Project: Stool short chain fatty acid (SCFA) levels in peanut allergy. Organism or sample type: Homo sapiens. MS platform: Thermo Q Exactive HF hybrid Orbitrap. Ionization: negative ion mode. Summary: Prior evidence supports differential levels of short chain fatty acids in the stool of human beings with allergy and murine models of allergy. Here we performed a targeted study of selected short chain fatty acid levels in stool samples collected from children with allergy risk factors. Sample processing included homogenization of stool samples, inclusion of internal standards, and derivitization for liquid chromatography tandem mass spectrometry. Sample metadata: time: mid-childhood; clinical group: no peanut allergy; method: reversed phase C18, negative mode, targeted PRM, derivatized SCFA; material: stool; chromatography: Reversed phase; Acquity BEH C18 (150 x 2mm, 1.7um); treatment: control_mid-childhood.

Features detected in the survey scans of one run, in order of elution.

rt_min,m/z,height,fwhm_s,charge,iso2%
10.06,186.9335,3.8e3,14,-,-
10.07,190.9483,1.8e4,11,-,-
10.07,174.9963,5.8e3,8,-,-
10.07,256.1019,4.0e3,4,-,-
10.07,171.8313,7.1e3,5,-,-
10.07,321.9428,4.7e3,31,-,-
10.07,258.9363,4.5e3,8,-,-
10.07,184.8950,4.2e3,22,-,-
10.07,154.9320,4.0e3,4,-,-
10.07,410.8606,3.9e3,5,-,-
10.08,488.0815,5.4e3,25,-,-
10.08,259.8561,4.1e3,6,-,-
10.08,210.0960,2.1e4,4,-,-
10.08,433.1282,2.1e4,24,-,-
10.08,338.8260,1.4e4,4,-,-
10.08,342.8216,1.4e4,4,-,-
10.08,256.9392,6.5e3,9,-,-
10.08,329.1599,4.4e3,10,-,-
10.08,175.9680,4.3e3,17,-,-
10.09,366.1441,1.8e4,30,-,-
10.09,157.8714,6.0e3,4,-,-
10.09,393.1358,4.7e3,4,-,-
10.09,200.9328,4.0e3,20,-,-
10.09,294.9857,4.1e3,8,-,-
10.09,329.9233,7.3e3,3,-,-
10.09,192.9452,4.7e3,7,-,-
10.09,460.0867,4.5e3,17,-,-
10.09,214.8790,4.1e3,9,-,-
10.09,417.9255,3.8e3,18,-,-
10.10,324.0895,1.0e4,4,-,-
10.10,331.9213,8.1e3,3,-,-
10.10,217.9279,2.0e4,3,-,-
10.10,215.9299,1.7e4,3,-,-
10.10,345.8646,4.3e3,5,-,-
10.11,444.0778,1.6e4,4,-,-
10.11,341.0952,1.2e4,2,-,-
10.11,343.1223,5.1e3,4,-,-
10.11,365.8894,4.5e3,7,-,-
10.11,419.1118,2.1e4,3,1,-
10.11,355.1120,1.0e4,26,-,-
10.11,235.9900,8.8e3,8,-,-
10.11,165.0428,8.2e3,3,-,-
10.11,325.2878,5.9e3,7,-,-
10.11,188.9326,4.1e3,3,-,-
10.12,330.0846,2.1e4,3,-,-
10.12,368.1143,6.7e3,2,-,-
10.12,185.0741,4.5e3,7,-,-
10.12,367.1365,5.6e3,32,-,-
10.12,218.8535,4.3e3,17,-,-
10.12,160.8919,4.3e3,7,-,-
10.12,257.8568,3.9e3,2,-,-
10.13,328.1671,1.1e4,21,-,-
10.13,397.0786,6.0e3,21,-,-
10.13,165.8936,3.9e3,4,-,-
10.13,160.9146,3.8e3,13,-,-
10.13,187.9339,3.8e3,14,-,-
10.13,363.9526,5.5e3,3,-,-
10.13,207.0772,4.8e3,2,-,-
10.13,339.1274,4.2e3,4,-,-
10.13,410.8606,3.9e3,8,-,-
10.13,219.9310,3.7e3,9,-,-
10.14,310.0870,2.4e4,3,1,-
10.14,424.0802,5.4e3,2,-,-
10.14,322.8934,4.2e3,24,-,-
10.14,299.1866,3.9e3,6,-,-
10.14,361.9550,8.8e3,3,-,-
10.14,489.8713,5.3e3,19,-,-
10.14,382.8616,3.8e3,3,-,-
10.15,378.0493,9.9e3,4,-,-
10.15,284.9249,4.7e3,8,-,-
10.15,269.1397,4.2e3,5,-,-
10.15,159.1019,3.8e3,4,-,-
10.15,325.0805,6.3e3,12,-,-
10.15,169.0863,5.7e3,10,-,-
10.15,286.9124,4.8e3,51,-,-
10.15,311.8522,4.6e3,39,-,-
10.16,289.0907,4.9e3,3,-,-
10.17,451.2707,6.2e3,2,-,-
10.17,345.1718,4.3e3,12,-,-
10.17,259.8562,3.9e3,8,-,-
10.17,314.8511,3.9e3,12,-,-
10.17,465.1024,4.4e3,2,-,-
10.17,237.9076,3.9e3,5,-,-
10.18,157.8713,5.9e3,4,-,-
10.18,199.0971,4.2e3,21,-,-
10.18,239.1287,3.7e3,7,-,-
10.18,309.1710,4.2e3,4,-,-
10.18,235.9901,9.6e3,7,-,-
10.18,174.9963,6.5e3,7,-,-
10.18,297.2437,5.6e3,6,-,-
10.18,243.1238,5.0e3,21,-,-
10.18,179.8917,4.1e3,2,-,-
10.19,317.1086,7.1e3,3,-,-
10.19,351.9011,4.2e3,15,-,-
10.19,309.8703,3.8e3,6,-,-
10.20,301.0580,9.0e3,3,-,-
10.20,314.0899,3.8e3,2,-,-
10.20,313.1758,3.9e3,4,-,-
10.20,254.9057,3.8e3,3,-,-
10.21,325.1120,6.4e3,5,-,-
10.21,236.1039,4.9e3,23,-,-
10.21,325.2881,6.3e3,7,-,-
10.21,356.8881,4.1e3,7,-,-
10.21,445.8319,4.0e3,5,-,-
10.21,433.8370,5.3e3,78,-,-
10.21,273.9236,3.8e3,24,-,-
10.22,299.1325,4.8e3,3,-,-
10.22,255.1061,5.5e3,5,-,-
10.22,382.8618,4.0e3,3,-,-
10.23,171.8313,7.6e3,9,-,-
10.23,315.8335,4.4e3,11,-,-
10.23,374.0964,3.8e3,3,-,-
10.23,205.0867,5.2e3,9,-,-
10.23,168.9803,3.7e3,2,-,-
10.24,206.0568,2.1e4,3,-,-
10.24,320.0503,8.5e3,3,-,-
10.24,190.9483,4.6e3,5,-,-
10.24,352.8724,3.8e3,9,-,-
10.24,324.8590,4.5e3,11,-,-
10.25,271.1917,7.6e3,6,-,-
10.25,157.8715,5.1e3,6,-,-
10.25,369.1380,4.3e3,9,-,-
10.25,228.9940,3.9e3,10,-,-
10.25,331.1917,8.2e3,2,-,-
10.25,185.0742,5.3e3,4,-,-
10.25,160.8919,3.9e3,3,-,-
10.26,381.1357,7.4e3,4,-,-
10.26,395.1513,6.4e3,19,-,-
10.26,307.8752,5.0e3,30,-,-
10.26,173.1176,4.0e3,3,-,-
10.26,387.1149,3.9e3,12,-,-
10.26,241.9136,3.8e3,5,-,-
10.26,213.9183,3.8e3,3,-,-
10.27,329.1597,4.0e3,6,-,-
10.27,321.9428,4.8e3,11,-,-
10.27,159.8931,3.7e3,3,-,-
10.27,161.0348,1.2e4,4,-,-
10.28,171.8311,5.7e3,4,-,-
10.28,297.0619,4.6e3,14,-,-
10.29,246.1639,5.1e3,40,-,-
10.29,447.1440,5.0e3,5,-,-
10.29,166.9260,4.2e3,4,-,-
10.29,388.8590,4.0e3,14,-,-
10.30,330.9587,1.4e4,3,-,-
10.30,332.9559,4.8e3,2,-,-
10.30,345.9020,3.7e3,2,-,-
10.30,217.9626,1.2e4,3,-,-
10.30,434.9392,5.2e3,2,-,-
10.30,316.8913,4.5e3,1,-,-
10.30,196.8848,4.3e3,9,-,-
10.30,264.1183,3.8e3,2,-,-
10.30,219.9595,3.7e3,1,-,-
10.30,318.0925,1.5e4,4,-,-
10.30,492.8060,4.1e3,5,-,-
10.30,283.1012,4.0e3,7,-,-
10.30,337.8890,4.0e3,13,-,-
10.30,436.9364,3.9e3,2,-,-
10.30,156.8941,3.9e3,2,-,-
10.30,449.1504,3.8e3,2,-,-
10.31,357.1745,1.2e4,18,-,-
10.31,432.0855,8.7e3,3,-,-
10.31,277.9066,4.4e3,27,-,-
10.31,186.9137,4.4e3,16,-,-
10.31,180.9230,4.3e3,14,-,-
10.31,237.9075,3.8e3,2,-,-
10.31,187.1334,6.4e3,10,-,-
10.31,341.1429,4.7e3,11,-,-
10.32,184.8951,4.6e3,8,-,-
10.32,293.1796,3.8e3,3,-,-
10.32,287.9129,3.7e3,11,-,-
10.32,315.0738,1.1e4,3,-,-
10.32,235.9909,9.1e3,4,-,-
10.32,325.2897,7.1e3,4,-,-
10.32,174.9969,5.9e3,4,-,-
10.32,297.2451,4.1e3,3,-,-
10.32,199.9358,3.7e3,20,-,-
10.33,429.0667,5.9e3,3,-,-
10.33,285.1710,5.8e3,4,-,-
10.33,419.0754,5.2e3,4,-,-
10.33,323.1153,1.7e4,3,-,-
10.33,355.8620,3.7e3,12,-,-
10.34,166.0502,1.4e4,12,-,-
10.34,437.1081,4.5e3,2,-,-
10.34,309.8702,3.8e3,6,-,-
10.34,357.1378,1.5e4,11,-,-
10.34,369.1207,6.4e3,3,-,-
10.34,157.8714,4.8e3,3,-,-
10.34,232.7637,4.0e3,3,-,-
10.34,185.0425,4.0e3,9,-,-
10.35,465.1510,1.4e4,3,-,-
10.35,235.8618,8.9e3,10,-,-
10.35,213.1493,8.5e3,7,-,-
10.35,325.0807,7.5e3,10,-,-
10.35,387.1350,4.3e3,2,-,-
10.35,288.9534,4.2e3,40,-,-
10.35,322.8934,4.2e3,5,-,-
10.36,171.8312,6.0e3,4,-,-
10.36,157.8715,5.2e3,2,-,-
10.36,459.1345,4.9e3,3,-,-
10.36,357.1558,4.5e3,2,-,-
10.37,425.1643,7.1e3,3,-,-
10.37,196.9464,1.3e4,6,-,-
10.37,171.8309,5.3e3,4,-,-
10.37,353.1431,4.9e3,7,-,-
10.37,269.1397,4.2e3,2,-,-
10.38,315.1605,5.0e3,3,-,-
10.38,329.2336,4.5e3,3,-,-
10.38,314.8510,4.5e3,14,-,-
10.38,181.9465,4.3e3,2,-,-
10.38,393.1359,4.2e3,4,-,-
10.38,297.2441,4.0e3,2,-,-
10.38,345.8645,3.9e3,9,-,-
10.38,150.9460,3.7e3,8,-,-
10.39,215.0511,1.4e4,5,-,-
10.39,209.8334,4.5e3,42,-,-
10.39,213.9183,4.0e3,9,-,-
10.39,154.9320,3.7e3,5,-,-
10.39,420.1682,3.7e3,1,-,-
10.40,215.1650,5.1e3,5,-,-
10.40,187.9339,4.7e3,21,-,-
10.40,173.1176,1.5e4,5,-,-
10.40,261.1890,5.7e3,4,-,-
10.40,352.9411,3.9e3,2,-,-
10.40,240.9108,3.9e3,2,-,-
10.40,226.9178,5.3e3,2,-,-
10.40,210.9833,4.8e3,54,-,-
10.40,174.9257,4.4e3,14,-,-
10.40,185.0062,4.3e3,10,-,-
10.41,379.0801,8.8e3,3,-,-
10.41,458.8619,4.5e3,4,-,-
10.41,322.8934,3.8e3,4,-,-
10.42,371.1901,6.1e3,3,-,-
10.42,171.8311,5.7e3,4,-,-
10.42,217.1443,4.2e3,7,-,-
10.42,290.8988,3.8e3,10,-,-
10.42,235.9895,8.9e3,2,-,-
10.42,325.2877,8.7e3,2,-,-
10.42,493.0730,6.0e3,2,-,-
10.42,174.9964,5.8e3,5,-,-
10.43,461.1440,7.9e3,3,-,-
10.43,157.8712,4.5e3,6,-,-
10.43,175.8866,3.9e3,4,-,-
10.44,325.0811,8.2e3,6,-,-
10.46,235.8631,7.4e3,4,-,-
10.46,304.9177,6.3e3,29,-,-
10.46,489.8714,4.9e3,22,-,-
10.46,183.0269,3.7e3,15,-,-
10.47,226.9179,4.9e3,2,-,-
10.47,187.1334,3.8e3,7,-,-
10.47,183.9126,3.7e3,15,-,-
10.47,239.9350,3.7e3,4,-,-
10.47,157.8716,5.4e3,8,-,-
10.47,327.2179,4.8e3,3,-,-
10.47,252.8837,4.6e3,17,-,-
10.47,184.8953,4.4e3,14,-,-
10.47,196.8849,3.9e3,4,-,-
10.47,235.9903,8.7e3,6,-,-
10.47,325.2885,8.1e3,6,-,-
10.47,174.9965,5.8e3,6,-,-
10.47,274.8857,4.8e3,16,-,-
10.47,322.9046,4.5e3,25,-,-
10.47,385.1695,4.4e3,3,-,-
10.47,240.1262,4.3e3,18,-,-
10.48,299.1866,8.7e3,7,-,-
10.48,171.8313,5.7e3,3,-,-
10.48,488.1179,5.3e3,38,-,-
10.48,165.8936,4.0e3,5,-,-
10.48,384.1482,5.0e3,5,-,-
10.48,214.8790,3.8e3,2,-,-
10.48,168.8355,3.7e3,6,-,-
10.49,448.1139,7.6e3,3,-,-
10.49,319.1554,6.4e3,3,-,-
10.49,257.8568,5.1e3,4,-,-
10.49,309.8702,4.6e3,13,-,-
10.49,447.1275,8.0e3,2,-,-
10.49,341.1430,4.1e3,6,-,-
10.50,215.0095,2.1e4,2,-,-
10.50,432.8656,4.3e3,8,-,-
10.50,221.0817,6.4e3,6,-,-
10.51,171.8311,6.4e3,1,-,-
10.51,160.9147,4.2e3,9,-,-
10.51,199.9359,3.8e3,5,-,-
10.52,174.9257,3.9e3,9,-,-
10.52,380.1599,3.8e3,8,-,-
10.52,371.1902,8.9e3,3,-,-
10.52,351.9010,3.9e3,16,-,-
10.52,287.2231,3.9e3,2,-,-
10.53,466.8744,4.5e3,18,-,-
10.53,254.8922,4.4e3,4,-,-
10.53,188.9326,4.1e3,12,-,-
10.53,169.8345,3.7e3,3,-,-
10.53,237.8975,4.1e3,12,-,-
10.53,253.1446,3.9e3,4,-,-
10.53,159.8931,3.7e3,17,-,-
10.54,226.9178,4.5e3,5,-,-
10.54,165.8937,3.8e3,13,-,-
10.54,369.1380,7.1e3,5,-,-
10.55,393.1359,9.8e3,5,-,-
10.55,261.1890,5.4e3,3,-,-
10.55,289.1061,1.2e4,4,-,-
10.56,235.9901,8.9e3,6,-,-
10.56,325.2883,7.8e3,6,-,-
10.56,357.0936,5.2e3,4,-,-
10.56,473.1154,5.0e3,13,-,-
10.56,175.9680,4.6e3,23,-,-
10.56,343.1754,3.9e3,4,-,-
10.56,249.0300,3.7e3,9,-,-
10.56,221.1182,7.2e3,4,-,-
10.56,387.8757,4.9e3,11,-,-
10.57,171.8312,7.0e3,4,-,-
10.57,157.8713,6.3e3,1,-,-
10.57,185.0742,5.2e3,7,-,-
10.57,179.8916,4.8e3,4,-,-
10.57,183.9126,4.2e3,12,-,-
10.57,371.1068,3.9e3,2,-,-
10.57,174.9964,5.6e3,6,-,-
10.57,160.9146,3.9e3,4,-,-
10.58,449.1234,7.1e3,4,-,-
10.58,159.1018,4.0e3,8,-,-
10.58,195.9241,4.3e3,17,-,-
10.59,397.1521,9.5e3,3,-,-
10.59,347.0570,7.2e3,3,-,-
10.59,391.8972,5.1e3,82,-,-
10.59,356.8881,3.9e3,6,-,-
10.59,157.8715,5.2e3,3,-,-
10.59,171.8309,5.0e3,2,-,-
10.60,457.1846,6.4e3,3,-,-
10.60,451.1309,4.9e3,35,-,-
10.60,322.8934,4.6e3,18,-,-
10.60,248.0801,4.5e3,6,-,-
10.61,337.8889,3.9e3,5,-,-
10.62,369.1571,6.8e3,3,-,-
10.62,322.9046,4.8e3,23,-,-
10.62,387.1150,3.8e3,3,-,-
10.62,270.0887,1.5e4,3,-,-
10.62,171.8310,6.1e3,5,-,-
10.62,236.1039,4.1e3,3,-,-
10.63,305.1186,2.0e4,3,1,-
10.63,372.1759,1.8e4,4,1,-
10.63,351.0887,1.3e4,4,-,-
10.63,453.2863,5.8e3,2,-,-
10.63,227.1287,1.8e4,5,-,-
10.63,419.1118,7.5e3,3,-,-
10.63,285.0970,6.0e3,5,-,-
10.63,226.9178,4.2e3,4,-,-
10.63,341.0951,4.2e3,2,-,-
10.63,382.8616,4.1e3,2,-,-
10.63,365.8893,4.0e3,5,-,-
10.63,355.8621,3.8e3,4,-,-
10.64,486.1691,4.9e3,3,-,-
10.64,458.8620,4.1e3,9,-,-
10.65,290.1976,4.7e3,8,-,-
10.65,454.8502,4.6e3,30,-,-
10.65,432.8657,3.9e3,7,-,-
10.65,397.2234,5.8e3,3,-,-
10.65,341.1430,3.8e3,4,-,-
10.66,297.0473,7.2e3,3,-,-
10.66,243.1601,1.3e4,5,-,-
10.66,315.0581,6.2e3,3,-,-
10.66,254.9057,4.7e3,43,-,-
10.66,284.9249,4.1e3,15,-,-
10.66,325.2886,7.8e3,4,-,-
10.66,329.2335,5.0e3,4,-,-
10.66,339.1816,4.0e3,2,-,-
10.67,325.0780,5.4e3,2,-,-
10.67,311.1327,1.5e4,12,-,-
10.67,343.1754,4.7e3,15,-,-
10.67,321.9429,3.9e3,5,-,-
10.68,398.0973,2.3e4,3,1,-
10.68,347.1000,1.2e4,3,-,-
10.68,495.3181,1.2e4,12,-,-
10.68,376.1130,1.2e4,3,-,-
10.68,320.0810,1.0e4,3,-,-
10.68,280.0441,9.8e3,3,-,-
10.68,449.1199,7.9e3,3,-,-
10.68,298.0966,5.1e3,3,-,-
10.68,283.1553,3.9e3,2,-,-
10.69,409.1328,4.6e3,2,-,-
10.69,229.9007,3.7e3,2,-,-
10.69,173.1177,4.7e3,10,-,-
10.69,387.1149,3.7e3,7,-,-
10.69,377.1587,4.1e3,2,-,-
10.69,232.7639,3.7e3,11,-,-
10.70,236.1039,4.1e3,5,-,-
10.71,265.1811,4.8e3,3,-,-
10.71,201.9320,4.6e3,11,-,-
10.71,157.8712,6.0e3,9,-,-
10.71,248.0801,5.5e3,8,-,-
10.71,235.9921,6.0e3,2,-,-
10.71,325.2914,5.3e3,2,-,-
10.71,213.9183,3.8e3,5,-,-
10.72,207.1024,1.5e4,5,-,-
10.72,287.1867,4.0e3,3,-,-
10.72,312.8364,3.7e3,6,-,-
10.72,274.8858,4.3e3,13,-,-
10.72,187.9338,4.0e3,8,-,-
10.73,327.8594,3.9e3,14,-,-
10.73,447.8087,3.7e3,14,-,-
10.73,152.0218,6.2e3,3,-,-
10.73,319.0801,4.2e3,5,-,-
